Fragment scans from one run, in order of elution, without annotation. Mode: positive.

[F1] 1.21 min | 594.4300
{"mz": [59.0527, 85.0655, 89.0569, 89.0652, 101.0987, 103.0786, 115.1099, 119.0805, 133.0856, 145.1223, 147.0999, 159.1386, 173.1554, 184.0827, 191.1234, 195.0358, 203.1608, 205.1442, 225.0924, 235.1628, 279.1600, 281.1544, 281.2449, 293.1829, 328.2957, 467.1561, 476.2442, 532.2651, 577.2856, 577.4133, 585.9175, 594.4341], "intensity": [49, 10, 17, 21, 11, 16, 8, 8, 36, 35, 7, 37, 34, 10, 25, 31, 45, 21, 11, 23, 84, 39, 6, 25, 7, 40, 107, 116, 63, 26, 104, 999]}

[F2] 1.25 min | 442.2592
{"mz": [119.0851, 133.0636, 133.0763, 135.0812, 157.1009, 199.1099, 207.1022, 263.1284, 395.9520, 397.2029, 425.3300, 442.2576], "intensity": [82, 35, 24, 44, 38, 25, 20, 241, 42, 999, 65, 288]}

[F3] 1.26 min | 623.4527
{"mz": [57.0730, 59.0501, 59.0531, 115.1097, 133.0892, 147.1003, 159.1087, 191.1198, 191.1340, 203.1633, 205.1432, 285.7155, 357.2615, 614.9382, 623.4550], "intensity": [25, 20, 10, 28, 23, 85, 8, 14, 18, 52, 38, 22, 13, 148, 999]}

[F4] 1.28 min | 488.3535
{"mz": [69.0429, 89.0580, 119.0858, 133.0642, 133.0807, 135.0829, 141.0936, 177.1281, 231.0988, 233.1912, 249.1115, 275.1706, 277.1068, 291.1551, 309.1732, 415.2018, 417.3689, 425.2263, 435.3731, 471.2617, 471.3312, 488.3590], "intensity": [42, 48, 273, 705, 98, 283, 30, 124, 341, 52, 999, 113, 170, 159, 567, 462, 104, 262, 142, 166, 213, 595]}

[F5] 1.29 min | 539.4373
{"mz": [184.0818, 407.3222, 504.4099], "intensity": [672, 999, 371]}

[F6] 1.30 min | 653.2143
{"mz": [59.0632, 184.0713, 593.2800, 626.1928, 653.2208], "intensity": [124, 67, 121, 31, 999]}

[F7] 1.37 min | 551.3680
{"mz": [81.0725, 104.1085, 240.0979, 534.2589, 551.3733], "intensity": [63, 160, 81, 444, 999]}

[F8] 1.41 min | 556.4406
{"mz": [111.0452, 125.0953, 195.0335, 231.1831, 249.1184, 279.2330, 297.2391, 305.2254, 315.2553, 375.3678, 379.2795, 391.3679, 415.2765, 421.3304, 457.4100, 467.4048, 485.3954, 485.4233, 503.4140, 521.4147, 539.4025, 539.4277, 539.4548, 556.4477], "intensity": [34, 36, 23, 49, 26, 74, 42, 28, 144, 31, 79, 128, 99, 50, 35, 253, 36, 71, 348, 999, 38, 561, 38, 338]}

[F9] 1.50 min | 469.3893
{"mz": [97.1042, 119.0836, 133.0997, 149.1294, 153.1267, 177.1625, 187.1529, 189.1639, 207.1756, 217.1920, 245.2215, 255.2116, 263.2324, 275.2774, 279.2279, 284.1750, 291.2303, 305.2883, 309.2388, 327.2617, 349.1660, 349.3234, 349.3479, 367.1786, 367.3572, 379.3362, 387.3731, 391.3643, 397.3442, 405.3747, 409.1750, 415.3549, 433.3666, 451.3715, 452.3723, 469.3881], "intensity": [22, 33, 27, 47, 24, 21, 24, 21, 24, 20, 20, 29, 21, 26, 21, 46, 148, 22, 22, 19, 134, 21, 63, 46, 201, 21, 26, 25, 86, 57, 61, 577, 658, 157, 36, 999]}

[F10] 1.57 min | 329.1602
{"mz": [55.0534, 98.9827, 111.0093, 117.0715, 129.0208, 139.0049, 157.0126, 174.9886, 185.0785, 187.1076, 217.0276, 217.0455, 259.1523, 273.1014, 294.2097, 311.9709, 312.2239, 312.3324, 329.1572], "intensity": [98, 131, 417, 190, 999, 830, 276, 58, 733, 361, 259, 130, 566, 218, 75, 155, 233, 155, 519]}

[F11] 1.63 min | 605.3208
{"mz": [59.0636, 184.0753, 217.0173, 411.0426, 547.3615, 605.3217], "intensity": [58, 76, 22, 50, 428, 999]}

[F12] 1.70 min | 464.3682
{"mz": [97.1073, 133.1001, 145.0975, 149.1088, 153.0892, 163.1530, 205.1599, 223.1718, 289.1802, 295.2076, 383.3386, 401.3420, 411.3198, 429.3275, 429.3538, 447.1836, 447.3472, 464.3619], "intensity": [64, 100, 78, 53, 80, 55, 124, 828, 73, 37, 85, 195, 219, 134, 403, 229, 999, 489]}

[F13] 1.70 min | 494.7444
{"mz": [104.1055, 184.0726, 300.2841, 476.3811], "intensity": [101, 999, 773, 108]}

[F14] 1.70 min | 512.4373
{"mz": [89.0602, 133.0862, 177.1123, 221.1402, 239.1448, 283.1761, 327.2023, 477.3889, 495.3899], "intensity": [169, 239, 129, 34, 26, 38, 999, 21, 224]}

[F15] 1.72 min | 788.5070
{"mz": [104.1085, 415.1828, 431.1850, 449.1908, 478.2622, 482.7423, 490.0982, 496.3326, 515.3158, 518.3031, 518.3353, 534.2867, 552.2900, 594.3702, 625.2195, 639.2042, 661.4274, 728.2958, 728.3212, 788.5097], "intensity": [37, 8, 18, 8, 35, 17, 6, 33, 24, 33, 12, 179, 6, 9, 6, 6, 7, 24, 130, 999]}

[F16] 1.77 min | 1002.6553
{"mz": [104.1071, 478.3268, 496.3384, 510.3722, 518.3257, 534.2976, 755.0009, 910.5414, 991.6682, 999.4228, 1002.6572], "intensity": [9, 5, 53, 6, 19, 32, 12, 7, 102, 6, 999]}

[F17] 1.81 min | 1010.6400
{"mz": [104.1093, 459.2441, 496.3370, 497.3502, 510.3599, 518.3166, 519.3203, 519.3390, 534.2924, 544.3370, 544.3664, 762.9785, 926.5314, 991.6714, 1010.6512], "intensity": [17, 10, 65, 24, 8, 240, 8, 8, 22, 57, 17, 37, 22, 23, 999]}

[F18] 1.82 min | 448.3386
{"mz": [89.0590, 133.0876, 155.0985, 177.1182, 243.1497, 340.2060, 344.2040, 348.7290, 413.2944, 431.1719, 431.2121, 431.2440, 448.3329], "intensity": [48, 171, 43, 99, 53, 260, 85, 275, 46, 95, 999, 166, 727]}

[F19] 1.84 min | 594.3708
{"mz": [86.0985, 104.1078, 162.9467, 180.9583, 184.0739, 278.2154, 279.2222, 280.2307, 281.2272, 282.0379, 296.0572, 400.3396, 415.2075, 419.1863, 431.1706, 431.1896, 437.1946, 449.1955, 475.2125, 478.2623, 496.3362, 518.3126, 534.2878, 535.2254, 535.2596, 535.2836, 553.1750, 558.4563, 559.4628, 592.4113, 594.3718], "intensity": [15, 96, 44, 19, 299, 12, 14, 12, 9, 9, 19, 29, 14, 79, 12, 44, 12, 24, 53, 168, 33, 26, 249, 11, 11, 37, 39, 12, 59, 15, 999]}

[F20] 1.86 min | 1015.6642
{"mz": [104.1107, 437.2167, 496.3344, 518.3433, 519.3036, 519.3242, 520.3306, 1015.6610], "intensity": [35, 14, 141, 385, 31, 231, 103, 999]}

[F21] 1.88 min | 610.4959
{"mz": [184.0735, 195.0377, 266.9982, 277.2179, 279.2310, 291.2276, 293.2485, 295.2311, 355.0703, 373.3499, 389.3430, 399.3285, 403.3578, 435.3434, 445.3326, 461.3551, 463.3391, 463.3762, 473.3598, 475.3703, 521.4340, 529.4489, 539.4354, 539.4588, 547.4647, 551.2319, 557.4573, 575.4673, 593.4786, 610.4985], "intensity": [25, 28, 23, 32, 102, 50, 22, 25, 71, 25, 69, 29, 123, 93, 21, 20, 35, 27, 29, 28, 51, 22, 55, 25, 22, 23, 473, 999, 707, 242]}

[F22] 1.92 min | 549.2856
{"mz": [59.0635, 134.0708, 184.0733, 185.0692, 195.0354, 437.1790, 437.2026, 489.2090, 489.3401, 490.2365, 504.3435, 532.1774, 532.2018, 549.2919], "intensity": [84, 13, 114, 20, 51, 23, 8, 67, 16, 35, 8, 25, 42, 999]}

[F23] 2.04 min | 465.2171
{"mz": [117.0116, 119.0876, 131.0863, 145.0998, 149.0533, 167.0623, 175.0179, 181.1033, 193.1064, 195.0383, 195.1194, 197.0766, 209.1286, 213.0524, 219.1174, 220.1243, 222.1441, 223.1492, 225.0721, 235.1489, 237.1635, 245.0959, 253.1123, 259.0167, 281.1100, 299.1185, 313.1342, 331.1479, 345.2036, 387.1856, 409.1196, 433.1584, 435.2066, 447.1646, 447.3496, 448.3586], "intensity": [31, 75, 31, 31, 32, 64, 23, 26, 36, 103, 41, 127, 56, 104, 43, 416, 42, 112, 91, 999, 316, 25, 21, 122, 123, 94, 96, 646, 42, 25, 39, 47, 20, 20, 20, 26]}

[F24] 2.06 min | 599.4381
{"mz": [59.0633, 104.1084, 133.0891, 163.1138, 179.1052, 195.0388, 217.0224, 219.1743, 318.2136, 319.1937, 332.1931, 337.2071, 337.2349, 346.1905, 364.1924, 372.2283, 435.1691, 453.1848, 470.2232, 526.2896, 529.3292, 564.4626, 572.2751, 581.5074, 582.1770, 582.4843, 597.4418], "intensity": [56, 35, 21, 35, 40, 29, 26, 86, 25, 999, 20, 217, 26, 42, 65, 27, 58, 24, 67, 123, 68, 27, 27, 40, 27, 20, 48]}

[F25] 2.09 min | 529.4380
{"mz": [59.0644, 89.0593, 104.1077, 133.0832, 134.0953, 239.1556, 328.1926, 329.2135, 330.2147, 335.2083, 445.2151, 470.2952, 473.1192, 473.1376, 492.3511, 529.4439], "intensity": [37, 9, 50, 34, 45, 75, 158, 176, 221, 53, 123, 126, 63, 84, 129, 999]}

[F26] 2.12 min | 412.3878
{"mz": [59.0520, 59.0622, 100.1216, 135.1232, 150.0260, 218.0234, 232.9842, 233.1712, 311.0175, 377.3409, 395.2784, 412.3910], "intensity": [100, 556, 78, 121, 96, 270, 239, 80, 46, 101, 259, 999]}

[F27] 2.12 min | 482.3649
{"mz": [89.0602, 104.1075, 133.0857, 177.1119, 195.1230, 239.1471, 283.1748, 465.3762], "intensity": [144, 36, 204, 100, 27, 31, 999, 322]}

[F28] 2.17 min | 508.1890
{"mz": [86.0981, 104.1088, 147.0203, 148.0242, 149.0254, 176.0261, 184.0710, 215.1387, 279.1198, 280.1157, 321.0287, 322.0309, 323.0351, 335.1670, 337.1813, 377.0955, 378.0941, 379.0957, 433.1575, 434.1541, 434.1908, 435.1598, 490.2123, 490.2254, 491.2211, 508.1935], "intensity": [33, 120, 87, 61, 50, 21, 56, 20, 23, 33, 103, 102, 195, 30, 71, 138, 451, 720, 46, 177, 21, 699, 84, 31, 999, 84]}

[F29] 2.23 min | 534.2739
{"mz": [244.9975, 321.0285, 377.0900, 433.1529, 478.2069, 489.2168, 534.2743], "intensity": [64, 65, 189, 999, 27, 53, 605]}

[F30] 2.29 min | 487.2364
{"mz": [85.0627, 115.0220, 146.8728, 149.0388, 151.0503, 217.0985, 232.9750, 235.1072, 281.0683, 293.1741, 427.0024, 431.1854, 487.2375], "intensity": [6, 10, 8, 11, 31, 130, 24, 249, 132, 5, 58, 19, 999]}

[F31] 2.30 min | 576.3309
{"mz": [119.0845, 133.0631, 135.0799, 235.1491, 243.1019, 263.1280, 307.1170, 397.2004, 411.1806, 531.2743, 574.4946, 576.3335], "intensity": [269, 54, 14, 16, 16, 100, 28, 97, 48, 663, 17, 999]}

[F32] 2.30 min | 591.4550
{"mz": [59.0611, 60.0657, 289.1426, 311.2181, 339.2450, 531.1516, 531.1725, 531.2144, 531.3331, 533.2827, 533.3096, 556.4374, 556.4640, 574.4431, 589.4357, 589.5677, 591.4596], "intensity": [408, 46, 36, 17, 115, 33, 22, 16, 22, 22, 22, 39, 17, 74, 43, 17, 999]}

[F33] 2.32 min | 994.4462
{"mz": [377.0930, 433.1552, 489.2174, 506.2380, 506.2672, 865.2688, 865.3041, 865.3341, 921.3575, 977.4274, 994.4476], "intensity": [181, 352, 999, 277, 21, 30, 51, 41, 105, 93, 301]}

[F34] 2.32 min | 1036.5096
{"mz": [119.0849, 397.2004, 411.1822, 531.2731, 547.2704, 548.2979, 1036.5134], "intensity": [37, 55, 33, 999, 25, 388, 313]}

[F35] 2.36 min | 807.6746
{"mz": [184.0780, 295.1939, 313.2028, 331.2226, 489.2162, 489.2374, 490.2023, 490.2289, 491.2268, 507.2330, 508.2491, 551.1170, 551.2081, 551.4305, 569.4380, 613.4507, 687.3618, 705.3447, 747.3761, 747.3993, 747.4722, 765.3837, 807.6732], "intensity": [90, 576, 270, 53, 100, 23, 45, 139, 344, 40, 30, 41, 124, 999, 70, 109, 225, 23, 36, 60, 128, 49, 809]}

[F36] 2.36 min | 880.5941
{"mz": [119.0849, 151.0978, 263.1313, 333.2989, 350.3269, 397.2003, 411.1760, 531.2719, 548.2999, 820.5691, 880.5876], "intensity": [41, 41, 33, 52, 100, 63, 33, 999, 396, 35, 102]}

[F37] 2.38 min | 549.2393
{"mz": [119.0853, 120.0885, 133.0652, 263.1271, 264.1317, 308.1193, 355.2842, 397.2011, 398.2004, 411.1855, 412.1869, 489.2247, 531.2725, 532.2765], "intensity": [215, 80, 56, 59, 49, 21, 42, 37, 56, 26, 37, 53, 58, 999]}

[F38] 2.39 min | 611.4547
{"mz": [139.1111, 232.9778, 277.2135, 279.2324, 280.2352, 295.1944, 296.2261, 298.2480, 313.2035, 331.2150, 355.2206, 392.3506, 404.3627, 405.1411, 447.1918, 491.2338, 540.4547, 551.4363, 558.4603, 569.4651, 576.4429, 576.4745, 594.4728, 611.4566], "intensity": [31, 22, 23, 68, 104, 848, 30, 24, 263, 32, 188, 59, 99, 28, 22, 47, 33, 999, 153, 76, 25, 353, 332, 120]}

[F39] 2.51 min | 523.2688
{"mz": [59.0635, 104.1080, 109.1035, 184.0725, 195.0321, 403.2094, 505.3471, 506.3644, 523.2740], "intensity": [187, 86, 26, 215, 52, 229, 111, 83, 999]}

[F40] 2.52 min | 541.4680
{"mz": [89.0601, 90.0652, 133.0860, 134.0871, 177.1110, 178.1151, 184.0701, 221.1378, 239.1510, 240.1541, 283.1812, 327.2027, 328.2050, 341.3025, 506.3451, 506.4312, 524.4249], "intensity": [202, 48, 405, 109, 174, 57, 59, 31, 52, 35, 46, 996, 999, 47, 32, 60, 422]}

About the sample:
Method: positive mode
Run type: pooled QC
Dataset: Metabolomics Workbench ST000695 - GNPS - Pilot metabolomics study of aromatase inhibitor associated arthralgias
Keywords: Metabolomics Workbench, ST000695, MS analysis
